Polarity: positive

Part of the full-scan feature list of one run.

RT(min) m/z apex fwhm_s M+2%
0.77 442.794 4.3e2 3 -
0.77 510.777 1.7e2 3 -
0.77 694.671 1.6e2 2 -
0.77 358.834 1.6e2 3 -
0.77 610.715 1.5e2 3 -
0.77 426.823 1.3e2 3 -
0.77 696.673 1.0e2 3 -
0.77 594.742 7.4e1 2 -
0.77 512.775 6.9e1 2 -
0.78 526.752 4.7e2 3 -
0.78 274.873 4.7e2 3 -
0.78 190.911 1.9e2 4 -
0.78 276.872 1.3e2 3 -
0.78 948.557 9.3e1 3 -
0.78 800.569 8.8e1 4 -
0.78 628.685 8.5e1 2 -
0.78 932.573 7.2e1 3 -
0.78 462.764 7.0e1 2 -
0.78 762.657 6.0e1 5 -
0.79 290.843 2.9e3 3 -
0.79 292.846 9.5e2 3 -
0.79 542.725 8.7e2 3 -
0.79 700.630 1.7e2 2 -
0.79 718.607 1.4e2 3 -
0.79 546.722 1.3e2 3 -
0.79 868.552 1.2e2 3 -
0.79 448.745 1.2e2 4 -
0.79 786.582 1.1e2 2 -
0.79 1052.469 7.7e1 2 -
0.79 1020.500 7.1e1 3 -
0.79 956.522 6.1e1 3 -
0.79 206.879 1.7e3 3 -
0.79 122.922 1.1e3 4 -
0.79 458.766 7.9e2 4 -
0.79 208.884 5.2e2 3 -
0.79 544.724 4.4e2 4 -
0.79 460.764 3.5e2 3 -
0.79 124.924 2.3e2 3 -
0.79 374.808 1.8e2 3 -
0.79 464.730 1.4e2 2 -
0.79 710.650 1.3e2 2 -
0.79 294.847 1.2e2 3 -
0.79 706.597 6.0e1 2 -
0.80 214.846 8.8e1 4 -
0.81 196.871 5.8e1 3 -
0.82 185.033 4.5e2 2 -
0.82 171.017 2.9e2 2 -
0.82 175.117 2.3e2 2 -
0.82 222.029 2.0e2 2 -
0.83 184.073 1.8e2 2 -
0.83 310.822 1.5e2 3 -
0.84 104.103 4.8e2 5 -
0.84 147.075 3.0e2 4 -
0.84 258.111 1.4e2 3 -
0.84 305.136 1.1e2 3 -
0.84 134.045 6.8e1 3 -
0.85 130.046 4.1e2 3 -
0.85 120.066 6.9e1 3 -
0.85 104.071 1.5e2 2 -
0.85 102.055 1.1e2 4 -
0.87 219.026 1.3e2 4 -
0.87 215.019 1.0e2 3 -
0.89 159.053 6.1e1 3 -
0.90 455.112 4.0e2 2 -
0.90 138.053 2.9e2 4 -
0.92 263.014 4.4e2 7 -
0.92 116.068 3.7e2 2 -
0.94 543.126 7.6e2 3 -
0.94 382.078 6.5e2 4 -
0.94 383.079 5.3e2 5 -
0.94 365.102 5.2e2 4 -
0.94 335.062 3.6e2 2 -
0.94 723.189 3.1e2 3 -
0.94 343.121 2.6e2 2 -
0.94 490.175 1.9e2 3 -
0.94 738.147 1.5e2 4 -
0.94 666.170 7.7e1 3 -
0.94 527.151 7.1e1 3 -
0.94 476.165 6.9e1 4 -
0.94 696.215 5.9e1 3 -
0.95 325.109 4.3e2 3 -
0.95 276.119 2.8e2 3 -
0.95 127.039 2.2e2 4 -
0.95 738.139 1.4e2 4 -
0.95 145.050 1.4e2 3 -
0.95 123.057 1.4e2 2 -
0.95 163.060 1.1e2 3 -
0.95 279.047 9.1e1 2 -
0.95 685.235 9.0e1 2 -
0.96 348.067 6.8e2 2 -
0.96 484.116 1.3e2 2 -
0.96 514.119 1.1e2 4 -
0.97 247.045 7.6e1 4 -
0.98 517.004 9.0e1 4 -
1.01 118.084 1.1e2 3 -
1.11 277.971 7.7e1 9 -
1.12 277.967 1.0e2 5 -
1.29 118.087 1.3e2 2 -
1.30 349.073 1.3e2 3 -
1.30 277.034 6.8e1 5 -
